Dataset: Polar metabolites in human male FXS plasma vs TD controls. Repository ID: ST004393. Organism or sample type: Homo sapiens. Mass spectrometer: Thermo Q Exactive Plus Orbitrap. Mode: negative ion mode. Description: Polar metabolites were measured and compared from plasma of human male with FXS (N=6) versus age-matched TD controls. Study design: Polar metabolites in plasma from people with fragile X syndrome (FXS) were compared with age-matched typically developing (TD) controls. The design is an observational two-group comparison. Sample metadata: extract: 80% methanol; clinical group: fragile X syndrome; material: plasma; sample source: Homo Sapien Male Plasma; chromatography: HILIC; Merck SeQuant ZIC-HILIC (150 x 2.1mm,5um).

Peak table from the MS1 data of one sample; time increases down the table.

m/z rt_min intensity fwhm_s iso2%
162.041 2.59 8.0e4 9 -
124.059 2.59 7.9e4 10 -
212.002 2.62 3.4e5 10 -
151.039 2.62 1.2e5 53 -
164.034 2.62 9.7e4 13 -
171.113 2.62 8.9e4 9 -
312.004 2.62 7.5e4 22 -
180.033 2.64 3.4e5 119 -
171.011 2.64 1.4e5 13 -
170.081 2.64 7.6e4 24 -
275.023 2.65 8.7e4 11 -
136.998 2.67 1.1e5 164 -
100.003 2.67 9.3e4 11 -
144.066 2.67 7.5e4 13 -
147.030 2.69 2.6e5 9 -
169.051 2.69 2.3e5 14 -
144.019 2.69 1.8e5 7 -
172.070 2.69 1.7e5 16 -
172.051 2.69 1.7e5 13 -
170.046 2.69 1.4e5 29 -
121.003 2.69 1.4e5 82 -
165.055 2.69 1.3e5 22 -
255.924 2.69 1.2e5 9 -
95.060 2.69 1.1e5 26 -
154.061 2.69 1.0e5 17 -
233.067 2.69 8.7e4 33 -
234.099 2.69 7.7e4 7 -
74.989 2.71 7.7e5 13 -
116.927 2.71 6.7e5 131 -
92.020 2.71 2.3e5 14 -
181.991 2.71 2.1e5 13 -
176.082 2.71 2.0e5 16 -
235.121 2.71 1.9e5 190 -
203.057 2.71 1.5e5 27 -
149.035 2.71 1.5e5 62 -
187.073 2.71 1.3e5 13 -
217.073 2.71 1.2e5 9 -
523.219 2.71 1.1e5 28 -
149.054 2.71 9.0e4 6 -
140.071 2.71 8.5e4 14 -
234.921 2.71 7.9e4 46 -
257.921 2.71 7.7e4 7 -
93.000 2.74 2.3e5 16 -
204.088 2.74 2.2e5 34 -
242.105 2.74 1.7e5 4 -
147.055 2.74 1.4e5 42 -
197.082 2.74 1.3e5 7 -
93.018 2.74 1.3e5 17 -
119.043 2.74 1.2e5 16 -
218.104 2.74 1.2e5 7 -
187.097 2.74 1.1e5 30 -
122.054 2.74 1.1e5 11 -
219.088 2.74 1.1e5 13 -
160.070 2.74 1.1e5 10 -
189.041 2.74 1.0e5 13 -
190.061 2.74 1.0e5 29 -
137.939 2.74 1.0e5 125 -
94.040 2.74 9.8e4 7 -
240.100 2.74 9.6e4 4 -
175.025 2.74 8.6e4 11 -
231.100 2.74 8.4e4 9 -
180.041 2.74 8.4e4 11 -
100.984 2.74 8.0e4 37 -
136.990 2.74 7.8e4 33 -
256.084 2.74 7.1e4 7 -
235.073 2.74 7.0e4 4 -
158.081 2.79 1.1e5 49 -
156.943 2.79 1.1e5 72 -
149.994 2.79 1.0e5 13 -
127.039 2.79 8.3e4 22 -
139.006 2.81 1.9e5 37 -
189.985 2.81 8.3e4 7 -
137.023 2.81 8.3e4 40 -
150.055 2.81 6.8e4 7 -
109.028 2.83 6.8e5 10 -
97.003 2.83 1.5e5 9 -
185.111 2.83 1.2e5 40 -
158.054 2.83 1.1e5 6 -
135.038 2.83 9.8e4 13 -
99.044 2.83 8.4e4 65 -
106.044 2.83 8.3e4 10 -
139.039 2.83 6.9e4 9 -
217.108 2.83 6.6e4 13 -
137.046 2.86 1.3e5 6 -
94.040 2.86 1.2e5 7 -
84.019 2.86 1.1e5 7 -
79.029 2.86 1.0e5 7 -
144.019 2.86 1.0e5 9 -
137.071 2.86 9.7e4 27 -
100.998 2.86 9.5e4 7 -
178.072 2.88 1.2e5 32 -
156.066 2.91 1.3e5 45 -
148.039 2.91 1.3e5 22 -
98.948 2.91 1.2e5 7 -
136.039 2.91 1.1e5 159 -
126.055 2.91 8.2e4 40 -
192.066 2.91 7.2e4 7 -
199.098 2.93 7.5e4 6 -
90.970 2.93 6.6e4 9 -
97.065 2.95 1.5e5 24 -
